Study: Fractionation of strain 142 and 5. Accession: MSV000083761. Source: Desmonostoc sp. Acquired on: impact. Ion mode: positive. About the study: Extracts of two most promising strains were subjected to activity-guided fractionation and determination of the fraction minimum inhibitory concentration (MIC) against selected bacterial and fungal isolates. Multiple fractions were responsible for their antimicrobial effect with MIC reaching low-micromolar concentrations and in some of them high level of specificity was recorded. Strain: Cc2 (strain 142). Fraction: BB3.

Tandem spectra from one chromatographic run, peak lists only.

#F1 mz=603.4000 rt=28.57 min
m/z (Th)  height
172.119  999

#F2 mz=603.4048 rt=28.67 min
m/z (Th)  height
603.413  999

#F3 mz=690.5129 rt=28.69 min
m/z (Th)  height
690.847  534
690.511  999
690.178  856

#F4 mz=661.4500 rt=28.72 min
m/z (Th)  height
661.458  999
226.955  89
158.967  145

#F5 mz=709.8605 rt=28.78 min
m/z (Th)  height
709.857  999
707.848  34
686.178  24

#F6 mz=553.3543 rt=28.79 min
m/z (Th)  height
553.355  999
536.338  16
276.048  15
216.924  28
214.047  20

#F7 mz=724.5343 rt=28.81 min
m/z (Th)  height
724.535  999
722.772  17
722.465  17
706.754  13
706.501  13
701.186  15

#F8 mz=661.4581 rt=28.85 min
m/z (Th)  height
661.457  999
659.246  26
320.869  27
226.952  49
158.968  75

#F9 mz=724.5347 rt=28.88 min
m/z (Th)  height
724.534  999
723.006  22
722.761  18
722.704  12
722.504  25
714.094  11
713.646  13
712.957  13
710.650  10
701.522  14
701.187  14
700.843  19
352.900  12
226.962  16

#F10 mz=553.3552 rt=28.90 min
m/z (Th)  height
553.355  999
551.639  25
216.927  23

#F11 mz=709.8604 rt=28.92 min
m/z (Th)  height
709.859  999
708.190  16
708.046  25
707.948  18
698.935  16
698.103  16
695.666  19
695.487  18
686.848  22
686.180  18
226.953  42

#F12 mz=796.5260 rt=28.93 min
m/z (Th)  height
796.523  999
794.917  68
794.578  52
794.259  18
781.305  22
780.054  17
779.550  21
774.218  17
226.957  42
